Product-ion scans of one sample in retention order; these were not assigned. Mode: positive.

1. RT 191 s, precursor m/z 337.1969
Ion m/z  Int.
111.083  18
134.079  18
143.107  31
150.100  24
151.097  20
165.087  17
167.104  17
171.063  24
175.114  19
179.104  16
181.024  24
203.045  22
220.072  16
227.152  20
233.118  44
235.102  18
237.105  28
246.104  16
247.144  19
251.208  18
254.112  27
254.183  21
265.176  22
275.165  24
278.172  16
289.099  21
291.198  20
301.114  21
302.147  23
320.215  16
321.207  46
326.154  18
335.135  47
335.193  142
335.328  22
337.198  999

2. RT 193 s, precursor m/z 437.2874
Ion m/z  Int.
87.039  27
97.099  25
123.048  32
155.027  29
163.105  25
183.098  23
191.099  22
195.051  32
204.069  22
221.153  23
227.126  28
243.175  27
246.099  25
251.124  32
253.150  27
263.120  22
264.114  25
268.130  22
278.120  25
279.152  22
285.018  40
287.083  35
301.062  28
304.010  23
305.185  41
335.191  22
356.183  27
363.209  25
371.134  26
377.234  22
415.151  24
421.251  34
428.063  25
435.234  625
435.268  274
437.287  999

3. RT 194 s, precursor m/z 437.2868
Ion m/z  Int.
85.061  34
95.045  29
123.079  57
136.068  26
137.102  28
175.068  24
178.059  24
183.008  24
195.063  28
195.098  48
211.026  33
223.087  51
226.117  31
231.119  25
237.107  32
239.089  38
270.106  32
276.089  28
284.064  32
291.124  29
297.107  24
299.098  26
302.094  24
303.122  31
310.075  27
315.685  35
321.126  25
321.168  39
367.172  29
382.227  48
417.265  29
419.290  42
420.280  25
435.148  34
435.238  642
437.288  999

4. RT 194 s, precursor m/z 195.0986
Ion m/z  Int.
83.083  38
87.071  50
110.062  40
112.082  38
116.002  54
121.102  56
125.023  73
133.084  61
139.037  46
149.065  54
152.059  58
160.025  54
167.109  67
170.981  63
172.973  31
173.064  38
174.070  60
174.088  71
174.912  73
177.126  85
177.156  58
179.097  36
184.074  46
185.097  52
187.004  33
193.088  52
195.097  999

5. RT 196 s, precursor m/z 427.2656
Ion m/z  Int.
95.042  60
99.039  130
130.076  64
143.103  62
153.098  58
169.086  60
175.109  71
179.103  83
199.100  88
209.087  66
210.113  64
247.032  60
247.126  60
248.120  62
249.155  92
253.142  75
256.132  58
273.106  62
313.069  71
351.227  98
358.161  62
359.228  62
360.666  60
367.211  96
377.090  64
381.231  71
393.241  79
404.225  73
405.061  77
407.188  64
411.238  92
425.144  66
425.174  103
425.212  212
425.260  171
427.262  999

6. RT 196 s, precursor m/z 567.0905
Ion m/z  Int.
80.051  117
87.041  104
89.055  275
99.040  94
124.078  158
133.081  216
144.073  104
146.092  187
151.034  119
155.100  119
165.091  81
166.086  119
168.107  214
175.076  83
177.109  173
184.071  77
199.126  160
201.124  112
209.080  102
221.124  90
232.127  135
233.079  96
243.076  79
252.166  98
265.162  92
309.174  92
337.103  876
338.108  308
353.217  117
374.154  110
451.275  87
479.231  94
549.316  142
564.351  135
565.305  441
565.370  999

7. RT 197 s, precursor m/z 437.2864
Ion m/z  Int.
95.083  15
109.069  18
141.073  18
149.058  22
149.096  18
167.106  14
210.075  15
227.023  15
231.139  18
233.095  15
241.120  14
246.050  14
253.108  19
267.077  15
284.144  16
305.183  15
320.155  16
321.173  44
322.117  15
337.204  21
349.217  15
349.254  19
363.161  16
365.192  30
377.230  36
378.240  16
379.212  19
399.057  15
413.156  17
419.288  17
420.282  25
434.744  21
435.090  20
435.239  384
435.269  358
437.289  999

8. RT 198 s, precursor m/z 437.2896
Ion m/z  Int.
123.039  23
144.074  17
151.110  18
153.042  17
169.048  30
177.090  38
191.142  17
205.080  19
221.077  19
223.095  17
227.129  34
244.083  16
245.152  21
247.179  19
253.102  16
253.177  20
264.124  19
281.149  16
295.152  20
305.218  19
319.159  27
321.167  27
343.048  22
345.170  19
356.156  18
360.254  17
363.177  21
403.206  17
417.206  29
419.279  60
420.283  26
421.246  24
434.250  22
435.164  30
435.239  550
437.288  999

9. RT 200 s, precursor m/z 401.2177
Ion m/z  Int.
93.067  71
99.034  119
123.080  141
129.052  78
157.082  173
167.075  71
171.092  90
172.111  78
187.134  85
189.112  234
213.109  151
217.144  78
227.122  119
233.159  66
266.121  66
269.150  93
273.094  71
280.193  80
283.193  80
293.139  66
293.216  68
311.178  78
318.249  93
328.239  76
333.117  78
365.233  166
367.215  80
383.200  102
384.173  68
386.233  97
386.698  95
387.285  73
399.143  68
399.203  141
399.312  134
401.220  999

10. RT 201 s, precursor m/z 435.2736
Ion m/z  Int.
109.098  18
119.082  18
166.093  20
189.117  21
213.114  19
220.129  23
225.111  25
227.132  37
235.097  17
237.125  19
243.107  18
245.130  20
261.110  18
276.139  23
295.099  27
298.160  18
299.714  27
311.086  18
319.179  21
353.055  19
373.198  22
379.137  18
379.226  18
381.133  22
389.224  19
401.215  51
402.159  17
403.203  25
414.215  19
415.208  27
417.248  34
433.181  61
433.220  140
433.254  233
433.733  20
435.271  999

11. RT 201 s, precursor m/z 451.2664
Ion m/z  Int.
107.080  21
123.041  25
173.134  23
193.117  32
195.130  27
206.085  27
217.137  29
225.110  39
227.096  22
245.137  30
247.101  38
251.126  38
257.083  27
261.109  27
261.149  23
279.198  30
303.086  23
309.152  24
323.103  29
333.172  48
335.182  302
336.187  56
349.205  34
354.947  29
364.228  25
375.219  37
377.196  89
391.170  26
393.230  199
406.149  23
418.144  23
433.250  23
448.135  42
448.298  55
449.253  248
451.267  999

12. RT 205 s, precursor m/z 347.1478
Ion m/z  Int.
93.069  52
133.096  65
135.076  41
147.127  39
149.095  49
153.133  36
155.104  45
161.133  36
171.107  72
173.118  53
179.104  53
183.117  43
185.134  41
190.099  39
190.135  59
199.127  37
200.112  47
202.045  44
211.134  49
217.126  39
226.163  41
230.077  43
233.109  47
235.090  40
248.028  45
249.195  43
258.088  67
277.217  56
283.187  60
293.211  68
295.225  45
300.125  39
311.203  37
312.141  39
345.166  53
347.146  999

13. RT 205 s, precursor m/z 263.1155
Ion m/z  Int.
105.027  13
153.024  11
165.050  12
168.072  13
251.025  11
261.111  999
263.116  252

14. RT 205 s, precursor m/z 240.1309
Ion m/z  Int.
105.030  196
106.033  20
117.088  125
123.042  14
163.074  999
164.077  100

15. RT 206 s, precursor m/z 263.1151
Ion m/z  Int.
139.065  14
253.022  13
261.109  999
263.114  298

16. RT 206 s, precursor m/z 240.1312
Ion m/z  Int.
99.076  15
105.030  223
106.033  20
117.088  133
123.040  20
163.074  999
164.076  89

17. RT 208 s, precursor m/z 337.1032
Ion m/z  Int.
99.043  12
108.074  11
138.084  13
147.103  10
149.128  12
153.127  10
163.036  9
165.090  9
168.098  12
175.149  10
176.124  10
177.079  9
185.039  12
189.081  9
191.129  10
193.115  9
213.127  10
220.156  10
233.091  17
236.100  12
244.151  12
248.156  10
260.148  11
267.097  10
289.109  11
295.125  10
300.180  13
306.171  11
317.173  19
318.152  11
319.195  15
321.211  17
335.180  32
335.220  160
335.263  16
337.105  999

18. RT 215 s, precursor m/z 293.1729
Ion m/z  Int.
93.066  131
97.102  107
99.077  149
111.079  90
113.096  128
119.091  128
123.039  553
139.098  114
141.122  86
151.110  176
157.093  97
161.092  152
171.109  100
177.085  259
177.123  104
181.083  97
183.093  232
183.138  90
184.099  97
187.114  121
188.097  118
209.120  152
215.004  90
215.142  124
223.136  107
227.029  97
232.059  114
235.069  124
235.128  218
251.812  97
274.189  90
275.196  138
277.187  121
277.221  200
291.153  242
293.173  999

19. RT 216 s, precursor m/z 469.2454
Ion m/z  Int.
123.038  90
141.089  51
149.070  64
161.095  51
172.130  81
189.126  51
193.096  59
195.099  73
199.123  56
202.083  52
207.101  61
210.151  63
227.126  76
241.157  83
249.149  78
261.110  64
267.151  63
276.137  63
277.062  63
297.005  73
308.138  61
324.818  63
343.179  63
350.227  76
351.225  56
359.219  59
379.211  85
433.291  73
435.308  68
451.295  54
454.273  61
466.251  237
467.230  127
467.264  443
467.308  100
469.242  999

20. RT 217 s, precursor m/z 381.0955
Ion m/z  Int.
109.096  48
125.074  42
137.020  56
137.088  50
149.057  93
157.077  43
161.132  45
173.097  51
173.137  46
199.132  42
202.106  54
205.081  50
209.117  62
233.079  414
237.151  43
267.161  46
275.115  42
279.187  43
283.153  42
294.146  42
309.198  43
311.109  53
315.057  45
318.171  51
325.186  50
333.204  51
337.215  42
346.209  59
361.290  51
363.246  105
364.240  59
365.229  58
379.177  83
379.206  254
379.247  91
381.093  999

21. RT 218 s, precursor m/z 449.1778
Ion m/z  Int.
125.096  14
127.077  12
133.063  34
177.085  19
191.082  11
191.102  12
193.117  27
203.126  26
225.113  11
227.121  31
241.144  43
245.133  25
246.150  14
247.130  15
249.109  11
249.146  20
257.123  12
259.160  12
263.125  13
276.182  12
278.170  17
291.154  21
291.179  12
307.151  14
333.097  39
350.203  14
351.219  17
366.259  17
398.117  12
411.250  22
429.247  40
430.251  24
446.312  11
447.233  74
447.274  70
449.178  999

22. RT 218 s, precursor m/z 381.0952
Ion m/z  Int.
99.078  106
119.081  193
123.037  96
133.101  120
135.079  116
135.112  136
137.048  96
145.100  129
149.062  159
155.107  183
156.012  169
167.107  103
171.115  133
173.057  96
183.143  100
192.089  100
202.128  110
210.129  146
214.123  113
223.099  113
233.075  411
234.084  129
237.129  116
239.124  103
239.184  100
241.103  110
262.025  156
276.201  106
317.244  100
335.143  123
345.277  106
361.656  106
365.212  159
378.204  116
379.209  667
381.098  999

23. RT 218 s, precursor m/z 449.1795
Ion m/z  Int.
127.083  12
133.060  13
149.057  41
163.075  15
171.101  15
175.111  12
183.097  13
185.131  13
192.104  12
193.119  25
211.092  13
213.102  13
225.094  14
233.110  19
234.118  17
241.141  13
243.109  16
245.135  18
255.156  31
259.152  22
281.147  13
283.170  20
290.167  22
293.175  16
307.156  19
333.090  42
351.212  45
362.883  16
429.265  22
430.252  25
446.257  14
446.323  20
447.238  104
447.265  69
447.313  25
449.178  999

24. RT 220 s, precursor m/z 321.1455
Ion m/z  Int.
93.062  44
98.971  55
117.047  48
117.069  59
120.072  74
121.102  112
144.106  55
147.113  42
149.146  68
153.094  48
155.105  68
166.087  65
177.012  48
205.130  52
205.155  42
207.136  50
210.115  74
225.096  79
229.033  42
232.169  42
241.081  57
241.165  63
241.195  48
244.034  50
247.069  52
255.040  65
267.101  46
287.216  44
288.204  50
293.115  46
301.166  57
302.173  57
310.693  65
313.173  59
319.151  999
321.149  182

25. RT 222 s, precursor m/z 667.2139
Ion m/z  Int.
208.141  55
209.036  63
226.084  56
227.142  80
233.115  58
250.822  56
301.171  95
333.192  94
337.105  488
337.195  63
338.102  126
339.109  58
347.157  75
351.180  111
352.196  72
353.102  999
353.232  84
354.102  184
354.167  58
355.109  106
366.138  87
371.178  61
467.280  90
469.267  66
477.260  70
507.253  60
513.755  58
533.292  63
609.263  181
610.259  159
664.349  70
664.399  232
665.233  65
665.311  276
665.349  170
665.443  290

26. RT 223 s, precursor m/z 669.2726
Ion m/z  Int.
227.149  37
229.119  35
255.133  50
283.143  47
309.146  45
326.161  35
335.219  43
337.107  416
337.159  38
337.198  41
352.213  49
353.109  212
353.176  35
353.228  92
354.102  57
357.203  50
380.175  42
391.208  38
426.258  38
463.227  36
489.216  51
549.231  133
550.235  49
567.237  41
581.356  47
609.254  287
610.252  88
611.263  37
651.340  37
666.312  62
666.381  69
666.432  65
667.334  142
667.369  111
667.422  95
669.272  999

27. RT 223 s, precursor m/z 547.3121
Ion m/z  Int.
125.092  460
143.102  241
186.106  212
205.075  235
213.109  442
217.140  281
227.129  666
229.056  258
231.121  258
245.138  454
247.172  287
269.178  235
277.141  224
309.171  241
311.173  230
324.735  224
337.105  689
338.110  253
341.196  884
342.203  235
349.161  230
349.198  264
355.213  884
359.203  941
373.220  563
387.239  356
388.236  270
397.218  442
401.191  276
401.215  517
416.247  310
511.285  488
529.304  821
530.313  258
545.245  264
545.346  999

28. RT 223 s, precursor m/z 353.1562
Ion m/z  Int.
85.058  33
100.083  40
107.083  41
109.099  88
113.092  34
138.031  34
149.045  33
157.118  47
159.113  46
165.129  43
166.056  47
175.109  54
175.147  38
185.076  36
207.097  43
207.137  41
209.121  43
222.090  34
225.107  40
227.126  47
259.129  43
261.109  43
263.075  34
283.032  34
293.141  46
300.202  40
301.179  41
312.273  36
320.157  37
334.201  44
337.206  50
337.261  43
350.203  37
351.180  206
351.215  447
353.158  999

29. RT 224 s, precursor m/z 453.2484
Ion m/z  Int.
109.060  58
125.090  28
163.108  30
168.109  33
170.122  30
194.123  31
217.157  39
218.068  30
227.128  113
241.173  27
255.089  31
261.220  31
263.079  31
275.195  38
277.148  28
281.133  27
289.102  27
291.115  34
294.210  27
304.141  36
321.169  31
323.133  32
356.996  29
369.201  34
380.100  33
399.197  46
403.221  34
406.240  29
433.083  32
433.159  28
435.233  46
450.161  34
450.250  48
451.266  303
451.318  79
453.246  999

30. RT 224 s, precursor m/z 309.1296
Ion m/z  Int.
113.050  58
125.093  76
145.100  104
147.110  80
161.045  56
175.095  56
181.119  61
187.004  58
189.120  65
191.086  61
201.133  67
203.103  82
204.105  65
205.123  80
217.126  58
221.098  69
227.118  58
232.128  69
245.112  71
257.150  71
257.197  63
258.058  65
261.181  78
270.786  74
273.182  171
275.200  177
286.137  61
288.112  112
289.183  205
290.185  76
290.218  82
293.211  121
302.186  63
307.115  63
307.189  175
309.132  999

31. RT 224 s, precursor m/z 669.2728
Ion m/z  Int.
168.111  13
185.095  14
227.140  20
263.121  13
283.156  13
335.224  15
336.222  21
337.104  408
337.198  70
337.234  19
338.107  87
338.212  16
339.119  20
343.192  13
349.200  18
353.100  283
353.227  13
354.103  91
354.132  25
369.164  15
402.231  13
429.205  13
489.212  30
504.772  15
549.229  66
609.248  116
610.261  65
611.261  15
635.367  16
652.411  16
660.202  14
665.447  22
666.380  31
666.454  18
667.347  57
669.274  999

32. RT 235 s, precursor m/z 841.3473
Ion m/z  Int.
121.063  26
165.127  18
204.186  17
245.145  18
279.173  24
307.154  31
339.196  33
357.201  17
361.195  27
416.245  18
421.192  21
455.220  25
481.222  19
487.326  19
491.253  20
498.356  17
525.301  20
526.277  17
533.105  19
541.241  20
547.325  20
558.711  19
565.738  17
578.247  19
608.297  21
661.289  50
678.880  25
721.306  57
730.139  25
757.405  21
781.324  247
782.344  37
838.493  22
839.328  26
839.463  49
841.345  999

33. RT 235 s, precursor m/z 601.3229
Ion m/z  Int.
81.025  97
117.089  213
123.075  97
141.091  161
149.096  103
151.068  106
151.108  146
154.093  97
169.083  115
171.096  167
180.120  112
227.128  999
233.173  131
243.124  149
245.142  134
261.102  118
303.065  100
316.157  164
341.211  100
365.136  118
379.209  115
395.206  152
396.211  164
397.217  328
398.230  219
409.213  112
413.220  786
415.218  188
455.191  100
554.160  103
583.313  969
584.315  416
585.320  152
598.324  796
598.352  671
599.339  647

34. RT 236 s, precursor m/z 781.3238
Ion m/z  Int.
105.011  23
227.143  24
229.140  22
279.153  24
279.170  29
280.182  27
305.150  26
339.192  44
365.129  22
367.167  22
385.734  22
414.214  22
419.270  29
422.237  21
436.290  38
441.222  24
463.269  43
476.305  22
481.233  22
541.244  24
543.180  22
601.251  27
613.296  34
661.285  101
662.292  40
721.300  219
721.374  24
721.756  25
724.312  28
737.423  31
777.369  46
777.498  41
778.384  31
778.454  49
779.458  110
781.332  999

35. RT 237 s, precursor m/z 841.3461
Ion m/z  Int.
195.117  22
211.114  12
279.176  27
297.181  14
300.137  10
324.657  12
331.195  12
339.199  15
403.218  14
417.253  13
421.204  11
443.258  10
461.258  10
463.686  16
481.091  10
497.342  11
541.249  13
571.299  10
601.264  41
601.615  10
602.253  10
661.293  44
662.220  10
680.424  10
721.302  56
723.297  11
780.786  11
781.323  142
782.324  46
783.324  28
837.440  10
838.474  15
839.369  11
839.455  20
839.549  12
841.346  999

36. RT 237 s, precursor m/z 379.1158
Ion m/z  Int.
80.048  31
81.065  33
95.083  46
109.081  29
127.111  34
137.130  28
143.105  35
151.116  54
155.977  34
163.142  28
165.125  41
175.144  29
210.117  30
219.075  31
233.075  26
245.042  32
245.144  35
253.001  29
255.175  30
265.143  34
277.865  30
300.143  34
305.172  30
310.203  30
341.243  31
342.260  28
348.189  37
351.142  30
353.099  35
356.083  35
357.209  29
361.238  34
367.207  30
377.195  69
377.239  171
379.114  999

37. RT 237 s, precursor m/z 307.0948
Ion m/z  Int.
95.081  64
97.100  73
107.081  114
127.108  68
135.079  66
141.091  59
153.129  64
155.102  89
165.160  59
167.076  71
175.081  64
179.151  64
182.055  57
189.109  114
191.104  75
201.092  80
206.095  66
215.102  64
221.134  100
231.106  73
237.297  68
245.072  198
249.150  66
263.080  235
263.243  66
264.083  105
265.114  59
277.149  80
287.174  114
289.184  64
291.193  139
294.677  62
298.184  64
305.159  153
305.287  73
307.094  999

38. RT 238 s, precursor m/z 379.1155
Ion m/z  Int.
91.052  64
97.105  71
99.045  66
107.090  77
111.114  58
115.049  62
117.067  62
126.060  66
147.046  62
175.132  58
179.032  60
183.104  55
205.122  104
211.103  62
229.157  60
233.192  53
243.133  66
251.058  55
256.172  58
257.074  62
284.251  55
305.184  58
307.158  104
317.090  77
321.060  58
321.142  60
343.239  106
345.208  91
350.710  64
357.192  64
362.030  58
363.209  82
363.276  71
377.225  288
377.280  66
379.116  999

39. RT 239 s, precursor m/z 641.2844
Ion m/z  Int.
123.079  27
133.083  27
139.072  31
171.100  23
175.079  27
189.113  39
209.120  30
227.127  93
228.129  23
231.062  22
245.071  33
263.083  63
301.094  44
314.264  25
337.104  46
383.224  34
397.162  25
401.221  27
415.161  52
416.166  37
453.181  260
454.184  29
459.278  25
469.246  41
471.187  51
472.191  45
488.270  32
501.287  23
583.339  27
607.308  29
625.331  23
638.317  29
638.369  60
639.270  48
639.332  240
641.286  999

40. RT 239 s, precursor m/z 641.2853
Ion m/z  Int.
89.055  55
135.077  33
169.096  37
171.102  61
189.109  65
191.110  38
209.050  42
227.127  225
263.081  49
271.107  37
283.220  32
301.107  47
329.184  37
333.209  46
337.104  62
349.188  33
351.171  38
351.216  37
367.123  37
395.311  50
453.180  165
454.204  65
457.253  34
471.198  158
472.194  89
507.284  37
564.560  35
575.269  41
592.325  33
607.361  34
637.382  46
638.322  97
638.380  53
639.254  40
639.340  224
641.284  999

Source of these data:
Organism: Homo sapiens
Acquired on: maXis
This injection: clinical group: healthy; material: skin
Data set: DrugMetabolism
